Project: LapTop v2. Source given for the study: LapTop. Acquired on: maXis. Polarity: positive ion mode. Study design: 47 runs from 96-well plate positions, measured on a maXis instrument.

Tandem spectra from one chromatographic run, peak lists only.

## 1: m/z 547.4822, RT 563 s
Masse 57.9258 Int. 8
Masse 167.0826 Int. 12
Masse 206.0750 Int. 12
Masse 207.1039 Int. 10
Masse 208.9999 Int. 8
Masse 218.1771 Int. 11
Masse 234.0861 Int. 9
Masse 247.1701 Int. 8
Masse 253.8011 Int. 13
Masse 263.1606 Int. 100
Masse 264.1651 Int. 21
Masse 277.1926 Int. 9
Masse 281.1331 Int. 13
Masse 289.3612 Int. 6
Masse 298.3534 Int. 10
Masse 319.1973 Int. 11
Masse 354.8663 Int. 13
Masse 385.1469 Int. 13
Masse 389.3379 Int. 15
Masse 441.3067 Int. 10
Masse 457.4214 Int. 7
Masse 465.1903 Int. 8
Masse 470.2823 Int. 7
Masse 505.3692 Int. 8
Masse 506.2547 Int. 5
Masse 513.2992 Int. 11
Masse 544.9027 Int. 10
Masse 545.3578 Int. 7
Masse 545.4506 Int. 7

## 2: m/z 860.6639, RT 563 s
Masse 123.8676 Int. 10
Masse 208.2072 Int. 11
Masse 214.0872 Int. 12
Masse 221.2514 Int. 9
Masse 226.9452 Int. 14
Masse 265.9654 Int. 13
Masse 317.1541 Int. 10
Masse 329.0276 Int. 11
Masse 337.1096 Int. 9
Masse 339.1866 Int. 10
Masse 342.2405 Int. 11
Masse 376.3198 Int. 12
Masse 430.9291 Int. 9
Masse 440.9517 Int. 10
Masse 478.2549 Int. 11
Masse 482.3002 Int. 10
Masse 493.2697 Int. 9
Masse 507.4052 Int. 9
Masse 529.3718 Int. 10
Masse 618.9997 Int. 10
Masse 619.4055 Int. 15
Masse 646.5148 Int. 11
Masse 718.5092 Int. 9
Masse 719.0177 Int. 10
Masse 757.0602 Int. 11
Masse 792.5990 Int. 100
Masse 792.7158 Int. 10
Masse 793.6020 Int. 46
Masse 794.6092 Int. 15
Masse 814.5725 Int. 11
Masse 815.5648 Int. 9
Masse 839.2468 Int. 10
Masse 857.6645 Int. 43
Masse 857.7525 Int. 11
Masse 858.6689 Int. 43
Masse 859.1239 Int. 9

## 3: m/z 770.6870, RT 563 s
Masse 85.1178 Int. 12
Masse 158.9612 Int. 14
Masse 226.9524 Int. 100
Masse 262.2533 Int. 26
Masse 263.2558 Int. 12
Masse 265.9609 Int. 29
Masse 280.2554 Int. 11
Masse 320.2070 Int. 13
Masse 362.9252 Int. 34
Masse 365.1296 Int. 14
Masse 365.2046 Int. 12
Masse 430.9116 Int. 32
Masse 431.2594 Int. 10
Masse 456.3672 Int. 12
Masse 488.3049 Int. 10
Masse 498.9033 Int. 11
Masse 498.9180 Int. 14
Masse 560.5396 Int. 14
Masse 566.8897 Int. 13
Masse 567.9044 Int. 11
Masse 572.5367 Int. 45
Masse 574.5632 Int. 23
Masse 590.5566 Int. 24
Masse 701.4321 Int. 13
Masse 713.4756 Int. 10
Masse 744.5173 Int. 11
Masse 752.6104 Int. 23
Masse 753.6031 Int. 14
Masse 753.6778 Int. 10
Masse 754.6059 Int. 12
Masse 767.5342 Int. 10
Masse 767.9330 Int. 11
Masse 768.2637 Int. 11
Masse 768.3354 Int. 13
Masse 768.5391 Int. 21
Masse 770.6949 Int. 18

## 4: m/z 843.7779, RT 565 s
Masse 129.9674 Int. 18
Masse 129.9878 Int. 29
Masse 131.0852 Int. 16
Masse 158.9662 Int. 41
Masse 208.9510 Int. 19
Masse 217.1415 Int. 17
Masse 219.1475 Int. 18
Masse 226.9526 Int. 85
Masse 230.9387 Int. 19
Masse 265.9646 Int. 31
Masse 285.1450 Int. 16
Masse 305.1479 Int. 18
Masse 371.2029 Int. 16
Masse 397.2328 Int. 18
Masse 433.3454 Int. 100
Masse 434.3486 Int. 83
Masse 435.3537 Int. 28
Masse 469.1488 Int. 18
Masse 533.4607 Int. 17
Masse 571.3879 Int. 18
Masse 585.4023 Int. 26
Masse 594.8926 Int. 18
Masse 661.4604 Int. 16
Masse 689.4862 Int. 20
Masse 756.5377 Int. 30
Masse 757.0230 Int. 32
Masse 757.5369 Int. 33
Masse 777.5237 Int. 17
Masse 823.2458 Int. 16
Masse 833.5308 Int. 21
Masse 839.6547 Int. 39
Masse 840.1265 Int. 17
Masse 840.3364 Int. 17
Masse 840.6548 Int. 34
Masse 841.6367 Int. 27
Masse 841.9455 Int. 18

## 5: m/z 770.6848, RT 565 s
Masse 158.9645 Int. 8
Masse 206.2320 Int. 8
Masse 226.9515 Int. 100
Masse 262.2511 Int. 17
Masse 294.9424 Int. 10
Masse 296.9992 Int. 10
Masse 345.6776 Int. 7
Masse 362.9236 Int. 34
Masse 363.9309 Int. 7
Masse 365.1396 Int. 10
Masse 430.9115 Int. 46
Masse 498.9047 Int. 22
Masse 514.3539 Int. 7
Masse 564.4502 Int. 8
Masse 566.8964 Int. 10
Masse 572.5281 Int. 12
Masse 573.1909 Int. 7
Masse 590.5536 Int. 18
Masse 591.5731 Int. 9
Masse 616.4050 Int. 8
Masse 634.8849 Int. 9
Masse 645.9233 Int. 8
Masse 726.1625 Int. 8
Masse 736.5236 Int. 9
Masse 737.0024 Int. 14
Masse 738.0446 Int. 10
Masse 739.5219 Int. 10
Masse 739.7236 Int. 9
Masse 744.8622 Int. 10
Masse 746.4725 Int. 7
Masse 749.4963 Int. 9
Masse 758.2266 Int. 8
Masse 767.1782 Int. 8
Masse 767.5626 Int. 12
Masse 768.5453 Int. 9
Masse 769.0320 Int. 8

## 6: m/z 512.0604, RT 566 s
Masse 129.9830 Int. 63
Masse 130.0147 Int. 55
Masse 173.0752 Int. 51
Masse 175.0323 Int. 75
Masse 198.9914 Int. 58
Masse 226.9562 Int. 61
Masse 241.0522 Int. 64
Masse 243.9401 Int. 60
Masse 266.9652 Int. 67
Masse 268.1655 Int. 76
Masse 272.0841 Int. 58
Masse 289.1306 Int. 64
Masse 304.9805 Int. 52
Masse 306.8935 Int. 66
Masse 306.9841 Int. 61
Masse 309.0012 Int. 51
Masse 325.0246 Int. 51
Masse 336.8351 Int. 63
Masse 363.7763 Int. 46
Masse 379.2022 Int. 52
Masse 413.2717 Int. 55
Masse 430.0700 Int. 55
Masse 436.5314 Int. 52
Masse 437.1840 Int. 66
Masse 441.3099 Int. 57
Masse 451.3082 Int. 82
Masse 464.8805 Int. 63
Masse 466.3180 Int. 57
Masse 471.8868 Int. 100
Masse 475.0498 Int. 87
Masse 475.7956 Int. 76
Masse 495.7140 Int. 60

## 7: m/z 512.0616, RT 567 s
Masse 129.9867 Int. 80
Masse 158.9639 Int. 79
Masse 185.0102 Int. 79
Masse 203.0657 Int. 62
Masse 226.9548 Int. 92
Masse 267.1151 Int. 67
Masse 301.1660 Int. 57
Masse 308.0272 Int. 82
Masse 309.9882 Int. 59
Masse 363.7876 Int. 56
Masse 378.9318 Int. 57
Masse 408.0980 Int. 57
Masse 443.2845 Int. 59
Masse 450.2786 Int. 54
Masse 453.8386 Int. 100
Masse 455.2292 Int. 62
Masse 455.3013 Int. 69
Masse 456.3627 Int. 79
Masse 469.0063 Int. 67
Masse 469.3821 Int. 54
Masse 470.3596 Int. 57
Masse 508.3011 Int. 59
Masse 509.2520 Int. 64
Masse 509.2823 Int. 59
Masse 509.5348 Int. 72

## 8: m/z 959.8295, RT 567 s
Masse 129.9868 Int. 34
Masse 154.9772 Int. 38
Masse 158.9643 Int. 82
Masse 160.8973 Int. 30
Masse 218.7648 Int. 38
Masse 226.9511 Int. 73
Masse 250.1523 Int. 30
Masse 257.9328 Int. 30
Masse 265.9642 Int. 100
Masse 305.2484 Int. 30
Masse 322.0598 Int. 30
Masse 324.7562 Int. 30
Masse 325.1649 Int. 33
Masse 329.2511 Int. 35
Masse 351.0927 Int. 35
Masse 362.9267 Int. 37
Masse 365.0561 Int. 33
Masse 401.9459 Int. 46
Masse 403.7950 Int. 32
Masse 430.9175 Int. 35
Masse 456.8938 Int. 29
Masse 466.2371 Int. 29
Masse 469.9265 Int. 37
Masse 544.3408 Int. 30
Masse 662.4628 Int. 30
Masse 681.4628 Int. 30
Masse 686.8827 Int. 29
Masse 703.4872 Int. 44
Masse 714.8036 Int. 29
Masse 818.1296 Int. 30
Masse 863.5873 Int. 36
Masse 864.5887 Int. 31
Masse 873.1111 Int. 50
Masse 955.6612 Int. 47
Masse 957.6995 Int. 39
Masse 957.8098 Int. 37

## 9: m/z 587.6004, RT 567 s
Masse 109.1025 Int. 90
Masse 136.9597 Int. 61
Masse 157.8896 Int. 82
Masse 158.9698 Int. 70
Masse 175.0273 Int. 56
Masse 198.9776 Int. 66
Masse 216.9158 Int. 77
Masse 226.9540 Int. 70
Masse 266.9688 Int. 75
Masse 275.1468 Int. 84
Masse 287.2035 Int. 77
Masse 306.2359 Int. 69
Masse 315.1809 Int. 69
Masse 333.1959 Int. 100
Masse 333.2213 Int. 97
Masse 334.2493 Int. 72
Masse 354.2707 Int. 79
Masse 365.1321 Int. 56
Masse 369.2398 Int. 70
Masse 386.2988 Int. 66
Masse 416.1475 Int. 62
Masse 456.3924 Int. 62
Masse 492.0247 Int. 62
Masse 502.4316 Int. 77
Masse 525.3892 Int. 61
Masse 541.1165 Int. 61
Masse 552.1911 Int. 57
Masse 555.3966 Int. 61
Masse 584.9332 Int. 92
Masse 585.4589 Int. 74

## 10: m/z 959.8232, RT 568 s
Masse 142.9682 Int. 30
Masse 151.0737 Int. 29
Masse 158.9657 Int. 96
Masse 217.0715 Int. 29
Masse 226.9163 Int. 31
Masse 226.9489 Int. 77
Masse 227.9624 Int. 32
Masse 261.1112 Int. 32
Masse 265.9628 Int. 100
Masse 295.1953 Int. 32
Masse 307.2186 Int. 31
Masse 311.1347 Int. 31
Masse 320.8554 Int. 30
Masse 351.1791 Int. 31
Masse 362.9308 Int. 87
Masse 401.9346 Int. 34
Masse 405.2596 Int. 29
Masse 429.3295 Int. 39
Masse 430.9221 Int. 41
Masse 451.2506 Int. 32
Masse 469.9337 Int. 30
Masse 512.9080 Int. 29
Masse 605.8857 Int. 47
Masse 629.2941 Int. 40
Masse 674.9081 Int. 29
Masse 701.4858 Int. 32
Masse 702.8801 Int. 44
Masse 757.0290 Int. 32
Masse 871.6487 Int. 38
Masse 873.0995 Int. 32
Masse 887.1281 Int. 34
Masse 903.1382 Int. 29
Masse 906.1227 Int. 31
Masse 917.9293 Int. 38
Masse 957.6976 Int. 55
Masse 957.7791 Int. 38

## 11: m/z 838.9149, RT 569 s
Masse 158.9607 Int. 30
Masse 169.8211 Int. 11
Masse 197.0277 Int. 10
Masse 219.2066 Int. 10
Masse 226.9532 Int. 100
Masse 265.9825 Int. 13
Masse 302.8769 Int. 11
Masse 362.9267 Int. 64
Masse 367.9959 Int. 11
Masse 430.9149 Int. 76
Masse 431.9229 Int. 16
Masse 432.9531 Int. 11
Masse 498.9031 Int. 19
Masse 559.3365 Int. 11
Masse 566.8978 Int. 25
Masse 567.9131 Int. 10
Masse 570.4052 Int. 11
Masse 584.4178 Int. 10
Masse 634.8707 Int. 62
Masse 662.5972 Int. 10
Masse 702.8691 Int. 19
Masse 710.1265 Int. 10
Masse 722.9412 Int. 10
Masse 755.5251 Int. 10
Masse 756.5202 Int. 10
Masse 757.0396 Int. 14
Masse 770.8394 Int. 19
Masse 770.8756 Int. 10
Masse 774.5998 Int. 15
Masse 831.6499 Int. 10
Masse 834.5484 Int. 13
Masse 835.5721 Int. 16
Masse 835.9277 Int. 13
Masse 836.0806 Int. 16
Masse 836.6052 Int. 15
Masse 837.0780 Int. 13

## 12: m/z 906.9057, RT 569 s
Masse 93.9630 Int. 9
Masse 158.9662 Int. 30
Masse 197.9835 Int. 10
Masse 217.0773 Int. 9
Masse 226.9523 Int. 100
Masse 227.7648 Int. 10
Masse 239.1303 Int. 8
Masse 243.0981 Int. 10
Masse 257.9461 Int. 10
Masse 265.9633 Int. 20
Masse 294.9402 Int. 17
Masse 301.2080 Int. 15
Masse 362.9277 Int. 40
Masse 363.9331 Int. 16
Masse 371.2225 Int. 12
Masse 391.2280 Int. 10
Masse 419.2859 Int. 11
Masse 430.9178 Int. 20
Masse 587.5633 Int. 13
Masse 629.3989 Int. 10
Masse 705.5524 Int. 9
Masse 713.4653 Int. 9
Masse 758.5946 Int. 10
Masse 786.5558 Int. 9
Masse 823.5266 Int. 10
Masse 872.6088 Int. 30
Masse 873.1226 Int. 37
Masse 873.1935 Int. 9
Masse 873.3404 Int. 9
Masse 873.6263 Int. 22
Masse 874.1021 Int. 15
Masse 874.6360 Int. 14
Masse 894.0001 Int. 11
Masse 903.6810 Int. 19
Masse 903.8016 Int. 9
Masse 904.6785 Int. 18

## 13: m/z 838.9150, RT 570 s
Masse 158.9607 Int. 10
Masse 193.1174 Int. 6
Masse 226.9519 Int. 100
Masse 243.9392 Int. 5
Masse 275.9167 Int. 5
Masse 279.2065 Int. 5
Masse 285.0213 Int. 6
Masse 290.8215 Int. 5
Masse 294.9349 Int. 10
Masse 305.1485 Int. 5
Masse 308.2235 Int. 5
Masse 350.1702 Int. 6
Masse 353.0077 Int. 5
Masse 361.9747 Int. 5
Masse 362.9283 Int. 40
Masse 401.9506 Int. 5
Masse 430.9131 Int. 48
Masse 430.9919 Int. 5
Masse 431.9116 Int. 17
Masse 434.2387 Int. 5
Masse 449.8580 Int. 5
Masse 498.8981 Int. 20
Masse 522.8686 Int. 5
Masse 566.8976 Int. 19
Masse 631.9562 Int. 6
Masse 634.8699 Int. 7
Masse 702.8691 Int. 8
Masse 756.5292 Int. 7
Masse 756.5783 Int. 6
Masse 768.0614 Int. 6
Masse 770.8476 Int. 7
Masse 809.5658 Int. 6
Masse 835.5771 Int. 7
Masse 836.6446 Int. 5
Masse 837.0637 Int. 8
Masse 837.1074 Int. 7

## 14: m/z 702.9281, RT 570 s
Masse 129.9904 Int. 5
Masse 158.9633 Int. 19
Masse 187.8508 Int. 5
Masse 198.9670 Int. 5
Masse 226.9522 Int. 100
Masse 227.0334 Int. 5
Masse 265.9642 Int. 7
Masse 294.9455 Int. 8
Masse 320.9019 Int. 5
Masse 327.0439 Int. 5
Masse 362.9273 Int. 42
Masse 363.9383 Int. 5
Masse 365.1323 Int. 7
Masse 418.2160 Int. 6
Masse 422.1373 Int. 5
Masse 430.9120 Int. 29
Masse 430.9713 Int. 6
Masse 431.9217 Int. 6
Masse 454.3568 Int. 5
Masse 498.8983 Int. 10
Masse 498.9289 Int. 12
Masse 566.8956 Int. 8
Masse 575.3174 Int. 5
Masse 634.5033 Int. 6
Masse 634.8800 Int. 13
Masse 656.9536 Int. 6
Masse 672.8180 Int. 6
Masse 682.1553 Int. 6
Masse 685.7021 Int. 6
Masse 699.5112 Int. 6
Masse 700.3492 Int. 5
Masse 701.4037 Int. 6

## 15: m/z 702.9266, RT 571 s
Masse 61.9467 Int. 5
Masse 158.9671 Int. 21
Masse 159.9758 Int. 5
Masse 226.9523 Int. 100
Masse 228.9671 Int. 4
Masse 265.9594 Int. 9
Masse 294.9397 Int. 9
Masse 343.2426 Int. 4
Masse 362.9243 Int. 28
Masse 365.1352 Int. 12
Masse 401.2387 Int. 4
Masse 430.9164 Int. 36
Masse 498.8992 Int. 7
Masse 566.8863 Int. 6
Masse 601.4207 Int. 4
Masse 634.8918 Int. 4
Masse 657.4481 Int. 4
Masse 667.4438 Int. 4
Masse 670.1746 Int. 4
Masse 699.9875 Int. 5
Masse 700.4991 Int. 6

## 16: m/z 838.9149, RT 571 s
Masse 67.9894 Int. 6
Masse 118.9705 Int. 5
Masse 129.8702 Int. 5
Masse 132.9820 Int. 5
Masse 158.9663 Int. 32
Masse 159.9708 Int. 11
Masse 160.9734 Int. 6
Masse 175.9551 Int. 5
Masse 191.8125 Int. 6
Masse 197.9789 Int. 5
Masse 226.9517 Int. 100
Masse 227.9561 Int. 7
Masse 232.0647 Int. 6
Masse 243.0456 Int. 5
Masse 243.9423 Int. 5
Masse 265.9625 Int. 5
Masse 270.9908 Int. 5
Masse 319.2335 Int. 6
Masse 362.1677 Int. 6
Masse 362.9272 Int. 15
Masse 399.3092 Int. 6
Masse 429.2886 Int. 5
Masse 430.9089 Int. 15
Masse 450.7864 Int. 5
Masse 585.3395 Int. 5
Masse 601.4158 Int. 5
Masse 715.8002 Int. 5
Masse 732.0275 Int. 5
Masse 753.5265 Int. 6
Masse 757.0510 Int. 7
Masse 757.5460 Int. 12
Masse 776.5331 Int. 5
Masse 807.5219 Int. 7
Masse 834.5882 Int. 5
Masse 835.0831 Int. 9
Masse 835.5840 Int. 6

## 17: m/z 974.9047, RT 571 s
Masse 60.9987 Int. 10
Masse 125.9012 Int. 11
Masse 129.9858 Int. 10
Masse 158.9650 Int. 38
Masse 163.0260 Int. 10
Masse 213.0096 Int. 10
Masse 226.9530 Int. 100
Masse 233.0776 Int. 9
Masse 266.9631 Int. 10
Masse 273.1852 Int. 10
Masse 290.9029 Int. 9
Masse 294.9395 Int. 15
Masse 319.7382 Int. 11
Masse 352.9068 Int. 9
Masse 353.2469 Int. 15
Masse 362.9298 Int. 62
Masse 363.0386 Int. 11
Masse 363.2774 Int. 10
Masse 386.2139 Int. 10
Masse 417.2650 Int. 12
Masse 430.9126 Int. 59
Masse 460.9421 Int. 13
Masse 498.9025 Int. 16
Masse 543.3823 Int. 13
Masse 543.8460 Int. 10
Masse 564.3664 Int. 10
Masse 589.4982 Int. 10
Masse 636.8647 Int. 10
Masse 834.5836 Int. 11
Masse 839.8771 Int. 10
Masse 891.0007 Int. 10
Masse 904.5498 Int. 10
Masse 906.7461 Int. 10
Masse 942.6453 Int. 10
Masse 970.7267 Int. 10
Masse 971.6918 Int. 22

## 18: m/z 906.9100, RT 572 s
Masse 136.0726 Int. 15
Masse 159.9683 Int. 13
Masse 226.9506 Int. 98
Masse 227.9645 Int. 14
Masse 282.9437 Int. 13
Masse 291.8806 Int. 14
Masse 294.9314 Int. 41
Masse 348.8542 Int. 13
Masse 362.9274 Int. 62
Masse 396.9008 Int. 13
Masse 401.9342 Int. 22
Masse 403.2728 Int. 14
Masse 430.9149 Int. 100
Masse 431.9088 Int. 16
Masse 469.9315 Int. 14
Masse 476.1924 Int. 14
Masse 498.8986 Int. 80
Masse 500.9142 Int. 14
Masse 503.1599 Int. 16
Masse 566.9020 Int. 53
Masse 567.8901 Int. 24
Masse 568.9011 Int. 18
Masse 588.5475 Int. 14
Masse 634.8718 Int. 25
Masse 641.9384 Int. 14
Masse 702.8611 Int. 18
Masse 702.9725 Int. 14
Masse 770.8634 Int. 32
Masse 872.6136 Int. 56
Masse 873.1181 Int. 45
Masse 873.6311 Int. 18
Masse 885.9317 Int. 13
Masse 902.6877 Int. 13
Masse 903.6490 Int. 16
Masse 903.6963 Int. 14
Masse 904.6296 Int. 13

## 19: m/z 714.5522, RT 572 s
Masse 158.9638 Int. 55
Masse 216.9222 Int. 36
Masse 220.9592 Int. 36
Masse 226.9502 Int. 100
Masse 243.9467 Int. 60
Masse 265.9622 Int. 51
Masse 304.9783 Int. 35
Masse 312.3041 Int. 38
Masse 321.2048 Int. 33
Masse 354.8970 Int. 45
Masse 378.8283 Int. 37
Masse 404.9317 Int. 39
Masse 410.1706 Int. 35
Masse 430.2698 Int. 39
Masse 430.9052 Int. 45
Masse 443.9308 Int. 35
Masse 447.2090 Int. 35
Masse 456.8459 Int. 35
Masse 487.2958 Int. 35
Masse 508.9335 Int. 35
Masse 643.5112 Int. 42
Masse 647.5045 Int. 38
Masse 667.1202 Int. 35
Masse 668.8727 Int. 37
Masse 671.5255 Int. 36
Masse 674.4541 Int. 37
Masse 681.0132 Int. 36
Masse 681.9736 Int. 34
Masse 682.5449 Int. 40
Masse 688.1464 Int. 35
Masse 690.4697 Int. 36
Masse 693.6451 Int. 36
Masse 706.4354 Int. 35
Masse 710.9912 Int. 53
Masse 711.5757 Int. 46
Masse 712.1657 Int. 45

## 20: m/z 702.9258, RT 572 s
Masse 55.0770 Int. 7
Masse 82.9087 Int. 6
Masse 115.8719 Int. 8
Masse 127.1513 Int. 7
Masse 145.1086 Int. 9
Masse 158.8957 Int. 6
Masse 158.9645 Int. 36
Masse 183.1029 Int. 7
Masse 200.7798 Int. 7
Masse 216.9187 Int. 9
Masse 226.9515 Int. 100
Masse 227.9535 Int. 10
Masse 252.9653 Int. 7
Masse 265.9550 Int. 8
Masse 267.1508 Int. 7
Masse 274.9523 Int. 6
Masse 294.9412 Int. 9
Masse 311.3095 Int. 8
Masse 317.2106 Int. 6
Masse 335.2193 Int. 8
Masse 357.0158 Int. 7
Masse 361.2318 Int. 8
Masse 362.9283 Int. 17
Masse 365.1284 Int. 12
Masse 366.1398 Int. 6
Masse 396.0762 Int. 6
Masse 401.2234 Int. 9
Masse 410.2379 Int. 8
Masse 453.2923 Int. 6
Masse 455.1910 Int. 6
Masse 601.4288 Int. 6
Masse 610.8335 Int. 6
Masse 635.4186 Int. 7
Masse 698.9850 Int. 7
Masse 699.5049 Int. 9
Masse 700.5198 Int. 7

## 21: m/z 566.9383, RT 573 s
Masse 90.8812 Int. 11
Masse 90.9733 Int. 14
Masse 153.0154 Int. 18
Masse 158.9686 Int. 63
Masse 174.0579 Int. 10
Masse 184.8859 Int. 9
Masse 197.9691 Int. 13
Masse 226.9517 Int. 100
Masse 227.0208 Int. 12
Masse 227.9565 Int. 22
Masse 231.0988 Int. 11
Masse 235.1154 Int. 11
Masse 252.8715 Int. 10
Masse 277.9776 Int. 9
Masse 281.2963 Int. 14
Masse 282.2818 Int. 17
Masse 295.0854 Int. 12
Masse 310.3134 Int. 9
Masse 311.3095 Int. 14
Masse 315.1986 Int. 9
Masse 327.3667 Int. 9
Masse 345.1933 Int. 8
Masse 362.9233 Int. 12
Masse 365.1397 Int. 9
Masse 366.8936 Int. 11
Masse 369.2169 Int. 10
Masse 398.7322 Int. 9
Masse 430.9154 Int. 10
Masse 434.8718 Int. 9
Masse 465.3058 Int. 10
Masse 565.0548 Int. 15
Masse 565.4065 Int. 14

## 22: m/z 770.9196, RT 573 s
Masse 109.0174 Int. 6
Masse 149.0273 Int. 5
Masse 158.9651 Int. 16
Masse 191.8974 Int. 5
Masse 217.0740 Int. 4
Masse 226.9528 Int. 100
Masse 228.9558 Int. 7
Masse 262.2569 Int. 11
Masse 263.2448 Int. 5
Masse 287.0014 Int. 5
Masse 294.9378 Int. 14
Masse 310.7975 Int. 5
Masse 362.9254 Int. 70
Masse 362.9819 Int. 4
Masse 363.9286 Int. 6
Masse 395.0993 Int. 5
Masse 430.9134 Int. 45
Masse 431.9157 Int. 9
Masse 467.3069 Int. 4
Masse 469.9083 Int. 7
Masse 498.9031 Int. 20
Masse 499.8587 Int. 5
Masse 499.9087 Int. 5
Masse 566.8838 Int. 9
Masse 566.9205 Int. 6
Masse 567.9055 Int. 6
Masse 634.8801 Int. 13
Masse 680.5704 Int. 5
Masse 705.4191 Int. 5
Masse 724.8552 Int. 5
Masse 741.0922 Int. 5
Masse 752.6086 Int. 8
Masse 767.5281 Int. 5
Masse 767.6571 Int. 6
Masse 768.5974 Int. 8
Masse 768.9659 Int. 6

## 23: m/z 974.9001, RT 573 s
Masse 129.9871 Int. 9
Masse 132.9885 Int. 5
Masse 156.0287 Int. 5
Masse 158.9640 Int. 16
Masse 159.0361 Int. 5
Masse 160.1968 Int. 5
Masse 188.8464 Int. 5
Masse 206.0863 Int. 7
Masse 216.9199 Int. 8
Masse 226.9529 Int. 100
Masse 286.9812 Int. 6
Masse 294.9429 Int. 10
Masse 302.1227 Int. 6
Masse 362.9269 Int. 20
Masse 363.9362 Int. 7
Masse 383.1201 Int. 5
Masse 401.9470 Int. 5
Masse 415.3163 Int. 5
Masse 429.2504 Int. 6
Masse 430.9139 Int. 33
Masse 432.9199 Int. 5
Masse 433.9185 Int. 5
Masse 487.3076 Int. 5
Masse 489.2982 Int. 5
Masse 498.9057 Int. 13
Masse 513.3034 Int. 5
Masse 606.3889 Int. 5
Masse 634.8734 Int. 6
Masse 697.4665 Int. 5
Masse 760.9008 Int. 5
Masse 771.5518 Int. 5
Masse 822.1959 Int. 5
Masse 898.9521 Int. 5
Masse 971.7167 Int. 6
Masse 972.6833 Int. 5
Masse 972.7280 Int. 6

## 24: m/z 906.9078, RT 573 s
Masse 90.9756 Int. 7
Masse 158.9646 Int. 34
Masse 165.1245 Int. 5
Masse 166.9206 Int. 6
Masse 213.1106 Int. 6
Masse 226.9524 Int. 100
Masse 226.9929 Int. 8
Masse 265.9694 Int. 5
Masse 265.9993 Int. 5
Masse 286.9855 Int. 7
Masse 287.9859 Int. 5
Masse 294.9391 Int. 12
Masse 333.0036 Int. 6
Masse 353.1712 Int. 5
Masse 362.9256 Int. 37
Masse 430.9121 Int. 29
Masse 441.3023 Int. 6
Masse 498.8970 Int. 8
Masse 530.8915 Int. 6
Masse 566.8842 Int. 6
Masse 595.3984 Int. 5
Masse 634.8759 Int. 6
Masse 654.4720 Int. 5
Masse 721.5076 Int. 5
Masse 818.6646 Int. 5
Masse 873.1082 Int. 8
Masse 874.1290 Int. 7
Masse 882.1996 Int. 5
Masse 884.2976 Int. 5
Masse 889.8353 Int. 5
Masse 902.6886 Int. 8
Masse 903.6470 Int. 7
Masse 903.7375 Int. 6
Masse 903.7820 Int. 5
Masse 904.4697 Int. 6
Masse 904.6721 Int. 7

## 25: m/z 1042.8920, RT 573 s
Masse 131.9517 Int. 8
Masse 134.8894 Int. 9
Masse 158.9656 Int. 12
Masse 159.9688 Int. 10
Masse 176.7838 Int. 8
Masse 190.0206 Int. 7
Masse 198.2154 Int. 9
Masse 220.2409 Int. 9
Masse 226.9524 Int. 100
Masse 265.9754 Int. 16
Masse 290.9564 Int. 9
Masse 291.8821 Int. 8
Masse 294.9399 Int. 18
Masse 298.1781 Int. 9
Masse 362.9270 Int. 43
Masse 363.9278 Int. 9
Masse 367.0688 Int. 8
Masse 430.9120 Int. 29
Masse 431.9172 Int. 10
Masse 432.9208 Int. 8
Masse 433.8896 Int. 8
Masse 498.8976 Int. 36
Masse 504.3814 Int. 10
Masse 530.9236 Int. 9
Masse 566.8981 Int. 10
Masse 602.5851 Int. 8
Masse 620.3111 Int. 8
Masse 630.4608 Int. 8
Masse 634.8582 Int. 9
Masse 679.8080 Int. 8
Masse 702.8673 Int. 11
Masse 770.8550 Int. 8
Masse 795.8674 Int. 8
Masse 817.9421 Int. 9
Masse 858.4700 Int. 9
Masse 1010.2838 Int. 9

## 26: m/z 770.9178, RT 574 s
Masse 65.0715 Int. 4
Masse 90.9771 Int. 5
Masse 108.8598 Int. 5
Masse 108.9698 Int. 5
Masse 109.0674 Int. 5
Masse 129.9847 Int. 8
Masse 158.9649 Int. 46
Masse 191.0693 Int. 5
Masse 199.0873 Int. 5
Masse 226.9530 Int. 100
Masse 241.1361 Int. 5
Masse 243.1196 Int. 4
Masse 262.2631 Int. 5
Masse 264.2695 Int. 5
Masse 265.9668 Int. 5
Masse 272.9054 Int. 4
Masse 281.2766 Int. 5
Masse 291.1569 Int. 5
Masse 294.9432 Int. 5
Masse 301.2162 Int. 5
Masse 315.2166 Int. 4
Masse 362.9229 Int. 13
Masse 363.9313 Int. 5
Masse 430.9174 Int. 18
Masse 447.2419 Int. 5
Masse 458.3109 Int. 6
Masse 479.7260 Int. 6
Masse 566.9382 Int. 5
Masse 631.9202 Int. 5
Masse 631.9651 Int. 7
Masse 744.5182 Int. 5
Masse 745.1749 Int. 5
Masse 749.5348 Int. 5
Masse 752.6139 Int. 5
Masse 767.4155 Int. 5
Masse 769.0138 Int. 5

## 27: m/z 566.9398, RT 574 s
Masse 81.0919 Int. 14
Masse 90.9788 Int. 10
Masse 100.1071 Int. 9
Masse 110.1291 Int. 13
Masse 120.8629 Int. 8
Masse 133.9719 Int. 14
Masse 141.0179 Int. 10
Masse 143.9493 Int. 12
Masse 158.8783 Int. 10
Masse 158.9640 Int. 62
Masse 159.9655 Int. 11
Masse 187.1126 Int. 10
Masse 208.8016 Int. 10
Masse 226.9505 Int. 100
Masse 226.9940 Int. 9
Masse 227.9556 Int. 10
Masse 228.9637 Int. 9
Masse 258.2718 Int. 9
Masse 265.9758 Int. 8
Masse 281.2999 Int. 7
Masse 283.2811 Int. 8
Masse 295.0139 Int. 12
Masse 299.1406 Int. 8
Masse 310.2441 Int. 10
Masse 310.3104 Int. 10
Masse 328.3442 Int. 14
Masse 346.1512 Int. 7
Masse 362.9312 Int. 21
Masse 363.1744 Int. 9
Masse 387.9856 Int. 10
Masse 461.3171 Int. 7
Masse 536.4045 Int. 10
Masse 565.1404 Int. 9
Masse 565.4005 Int. 9

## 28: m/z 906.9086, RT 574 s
Masse 90.9799 Int. 9
Masse 93.0322 Int. 4
Masse 107.9674 Int. 4
Masse 120.9679 Int. 5
Masse 129.9901 Int. 5
Masse 158.9646 Int. 35
Masse 159.9620 Int. 4
Masse 218.9180 Int. 5
Masse 226.9510 Int. 100
Masse 239.9672 Int. 4
Masse 246.0254 Int. 4
Masse 272.8890 Int. 5
Masse 286.9931 Int. 7
Masse 294.9478 Int. 7
Masse 321.1982 Int. 4
Masse 362.9260 Int. 21
Masse 363.9256 Int. 5
Masse 391.9005 Int. 4
Masse 430.9139 Int. 31
Masse 431.9101 Int. 7
Masse 452.2392 Int. 4
Masse 498.9042 Int. 13
Masse 498.9792 Int. 5
Masse 499.9151 Int. 6
Masse 533.0247 Int. 4
Masse 677.8968 Int. 5
Masse 731.8164 Int. 5
Masse 769.5788 Int. 4
Masse 770.8513 Int. 6
Masse 872.6165 Int. 9
Masse 873.6394 Int. 6
Masse 873.7687 Int. 5
Masse 874.0920 Int. 4
Masse 904.1633 Int. 5

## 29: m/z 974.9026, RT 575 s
Masse 90.9776 Int. 5
Masse 151.9670 Int. 5
Masse 158.9640 Int. 21
Masse 216.9131 Int. 4
Masse 218.9210 Int. 4
Masse 219.0740 Int. 4
Masse 226.8982 Int. 4
Masse 226.9513 Int. 100
Masse 227.9541 Int. 6
Masse 249.1060 Int. 4
Masse 265.9656 Int. 7
Masse 266.9626 Int. 5
Masse 286.9908 Int. 9
Masse 294.9375 Int. 8
Masse 362.9254 Int. 28
Masse 365.1363 Int. 4
Masse 365.2355 Int. 4
Masse 430.9128 Int. 26
Masse 488.3007 Int. 4
Masse 498.9014 Int. 10
Masse 566.8857 Int. 9
Masse 634.8826 Int. 7
Masse 702.8662 Int. 4
Masse 723.4806 Int. 4
Masse 917.6393 Int. 4
Masse 932.7061 Int. 4
Masse 970.6985 Int. 4
Masse 971.7740 Int. 5
Masse 972.7181 Int. 9

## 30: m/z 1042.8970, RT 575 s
Masse 90.9805 Int. 17
Masse 158.9672 Int. 41
Masse 226.9521 Int. 100
Masse 265.9596 Int. 15
Masse 294.9360 Int. 29
Masse 298.9686 Int. 18
Masse 362.9227 Int. 86
Masse 363.9419 Int. 19
Masse 363.9745 Int. 13
Masse 430.9124 Int. 99
Masse 431.9210 Int. 15
Masse 498.9013 Int. 35
Masse 499.0039 Int. 14
Masse 543.2053 Int. 13
Masse 566.8902 Int. 54
Masse 634.8714 Int. 51
Masse 635.8928 Int. 13
Masse 694.8386 Int. 16
Masse 702.8691 Int. 28
Masse 707.1161 Int. 13
Masse 725.5038 Int. 13
Masse 770.8534 Int. 50
Masse 805.3491 Int. 13
Masse 828.8587 Int. 13
Masse 838.8375 Int. 27
Masse 863.6934 Int. 13
Masse 870.3216 Int. 14
Masse 906.8254 Int. 39
Masse 908.4711 Int. 14
Masse 977.9335 Int. 16
Masse 986.4403 Int. 19
Masse 998.6489 Int. 14
Masse 1039.6652 Int. 30
Masse 1039.7512 Int. 20
Masse 1039.7960 Int. 15
Masse 1041.2174 Int. 15
